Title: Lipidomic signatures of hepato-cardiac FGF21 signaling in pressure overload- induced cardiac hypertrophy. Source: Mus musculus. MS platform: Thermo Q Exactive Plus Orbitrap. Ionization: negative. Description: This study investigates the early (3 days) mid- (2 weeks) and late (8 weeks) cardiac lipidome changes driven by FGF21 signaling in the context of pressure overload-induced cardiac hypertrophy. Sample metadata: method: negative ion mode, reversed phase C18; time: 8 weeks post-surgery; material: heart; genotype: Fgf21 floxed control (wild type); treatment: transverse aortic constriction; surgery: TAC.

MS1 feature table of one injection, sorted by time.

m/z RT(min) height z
201.8582 13.39 2.2e5 -
210.8479 13.39 2.1e5 -
245.8243 13.39 2.1e5 -
804.5930 13.39 2.0e5 -
242.8233 13.39 1.9e5 -
171.8842 13.39 1.8e5 -
334.8556 13.39 1.8e5 -
333.8566 13.39 1.8e5 -
176.8583 13.39 1.7e5 -
248.8257 13.39 1.7e5 -
205.8770 13.39 1.6e5 -
204.8782 13.39 1.5e5 -
338.8581 13.39 1.3e5 -
249.8919 13.39 9.1e4 -
198.8636 13.39 8.8e4 -
216.8532 13.39 8.0e4 -
501.0365 13.39 7.8e4 -
177.9075 13.39 7.4e4 -
349.0132 13.39 6.7e4 -
202.8564 13.39 6.7e4 -
367.0206 13.39 6.5e4 -
219.8748 13.42 8.7e4 -
804.5805 13.45 3.8e5 -
912.6718 13.45 3.0e5 -
798.6031 13.45 2.7e5 -
713.6211 13.45 1.4e5 -
365.0248 13.45 9.1e4 -
266.1514 13.45 6.8e4 -
483.0456 13.45 6.6e4 -
527.0346 13.45 6.4e4 -
581.0439 13.45 6.3e4 -
778.5662 13.48 3.8e5 -
850.6672 13.48 1.3e5 -
246.8949 13.48 1.1e5 -
203.8774 13.48 8.4e4 -
230.9880 13.48 8.2e4 -
190.8583 13.48 7.5e4 -
182.9865 13.48 7.0e4 -
421.0120 13.48 6.8e4 -
792.5926 13.49 6.1e4 -
1004.7274 13.51 1.3e5 -
907.6944 13.51 9.1e4 -
391.0023 13.51 6.1e4 -
321.0182 13.52 6.4e4 -
176.8581 13.53 1.1e5 -
726.6376 13.53 8.1e4 -
714.6252 13.53 7.0e4 -
827.5991 13.53 6.5e4 -
599.0353 13.53 6.3e4 -
840.6232 13.53 5.8e4 -
785.6581 13.54 3.1e5 1
913.6638 13.54 2.2e5 1
785.6437 13.54 2.0e5 -
710.6508 13.54 6.4e4 -
541.0309 13.54 6.3e4 -
641.0449 13.54 5.9e4 -
597.0188 13.54 5.8e4 -
959.6537 13.55 3.9e5 1
877.7028 13.55 2.6e5 1
994.6068 13.55 2.5e5 1
993.6074 13.55 1.8e5 -
1111.8472 13.55 9.2e4 -
1046.8641 13.55 7.4e4 -
445.0320 13.55 6.3e4 -
248.9955 13.55 6.2e4 -
743.6363 13.55 6.1e4 -
190.0864 13.55 6.0e4 -
245.0041 13.55 5.9e4 -
824.6185 13.56 1.8e5 1
431.0161 13.56 8.8e4 -
369.0362 13.56 8.7e4 -
171.0189 13.56 7.4e4 -
353.0048 13.56 7.1e4 -
212.9973 13.56 6.7e4 -
764.6075 13.56 5.9e4 -
427.0413 13.56 5.9e4 -
320.9981 13.56 5.9e4 -
856.6240 13.58 3.5e5 1
162.8872 13.58 9.8e4 -
640.5890 13.59 2.4e5 -
875.6585 13.59 7.0e4 -
597.0555 13.59 6.7e4 -
230.9875 13.59 6.6e4 -
403.0215 13.59 6.4e4 -
347.0140 13.59 5.8e4 -
637.5896 13.61 3.7e5 1
654.5802 13.61 2.0e5 -
210.8479 13.61 1.3e5 -
176.8582 13.61 1.2e5 -
860.6187 13.63 1.8e5 -
751.5668 13.63 1.1e5 1
437.0233 13.63 1.1e5 -
332.8560 13.63 1.0e5 -
1024.7392 13.63 1.0e5 1
224.9951 13.63 8.2e4 -
289.0118 13.63 8.0e4 -
180.8894 13.63 7.9e4 -
491.0339 13.63 6.6e4 -
315.0277 13.63 6.3e4 -
200.1033 13.63 5.8e4 -
333.8567 13.64 1.6e5 -
1180.7961 13.64 1.2e5 -
216.8532 13.64 8.1e4 -
247.8988 13.64 7.6e4 -
242.9058 13.66 3.1e5 -
710.6313 13.66 2.5e5 1
727.6219 13.66 1.4e5 -
197.8071 13.66 6.9e4 -
248.8257 13.67 2.0e5 -
249.8919 13.67 1.2e5 -
820.6451 13.68 1.5e5 1
786.6032 13.68 1.0e5 -
1056.7412 13.68 6.2e4 -
173.8813 13.70 8.1e4 -
217.8777 13.71 4.0e5 -
240.8251 13.71 3.2e5 -
171.8842 13.71 3.0e5 -
684.6156 13.71 3.0e5 1
336.8563 13.71 2.8e5 -
246.8949 13.71 1.3e5 -
808.6237 13.71 1.3e5 -
190.8583 13.71 1.3e5 -
206.9720 13.71 1.1e5 -
192.8554 13.71 9.2e4 -
195.8543 13.71 8.2e4 -
846.6602 13.71 7.8e4 -
212.9973 13.71 7.3e4 -
197.9056 13.71 6.7e4 -
247.8237 13.71 6.2e4 -
199.8502 13.72 2.9e5 -
219.8748 13.72 1.5e5 -
218.8773 13.72 1.3e5 -
197.8514 13.72 1.1e5 -
170.8321 13.72 5.8e4 -
832.6249 13.75 1.4e5 1
210.8478 13.76 1.5e5 -
900.6714 13.76 1.4e5 1
429.0369 13.76 6.0e4 -
806.6082 13.77 2.9e5 1
836.6186 13.77 2.1e5 1
174.9550 13.77 1.1e5 -
300.9919 13.77 6.8e4 -
792.5826 13.78 2.1e5 1
1018.7428 13.78 2.0e5 1
893.6680 13.78 1.9e5 -
668.5764 13.78 1.6e5 -
962.6873 13.78 1.6e5 1
245.9032 13.78 1.5e5 -
202.9929 13.80 8.3e4 -
262.9951 13.80 8.2e4 -
885.7078 13.81 2.1e5 -
176.8583 13.81 1.4e5 -
839.6201 13.82 1.2e5 1
236.9953 13.82 8.3e4 -
543.0467 13.82 7.3e4 -
211.8462 13.82 6.4e4 -
639.0289 13.82 6.4e4 -
557.0254 13.82 6.0e4 -
742.6325 13.84 1.8e5 1
725.6423 13.84 1.6e5 1
473.2829 13.84 1.3e5 -
844.5961 13.84 1.1e5 -
1125.8618 13.84 7.7e4 -
196.8781 13.84 6.1e4 -
174.9977 13.84 6.1e4 -
673.0517 13.84 6.0e4 -
381.0200 13.84 5.8e4 -
799.6734 13.85 2.9e5 1
927.6797 13.85 2.5e5 1
1008.6223 13.85 2.3e5 1
1007.6224 13.85 1.7e5 -
800.6655 13.85 1.3e5 -
559.0217 13.85 6.4e4 -
1044.8575 13.85 6.4e4 -
245.0039 13.85 6.0e4 -
659.0357 13.85 5.8e4 -
610.5615 13.86 2.3e5 -
808.6239 13.86 1.8e5 -
758.6077 13.86 1.6e5 1
862.6545 13.86 1.5e5 1
746.6143 13.86 1.2e5 -
627.5518 13.86 8.8e4 -
230.9876 13.86 6.9e4 -
495.0289 13.86 6.0e4 -
1100.7701 13.88 3.1e5 1
782.6074 13.88 3.1e5 1
547.0217 13.88 9.2e4 -
1139.8782 13.88 8.5e4 -
593.0437 13.88 8.2e4 -
501.0365 13.88 8.1e4 -
812.6192 13.88 7.0e4 -
164.9957 13.88 6.5e4 -
301.0119 13.88 6.5e4 -
541.0310 13.88 6.3e4 -
1028.8706 13.88 6.1e4 -
573.0203 13.88 5.9e4 -
539.0351 13.88 5.9e4 -
247.1086 13.88 5.9e4 -
749.5884 13.90 2.4e5 -
629.0252 13.90 5.8e4 -
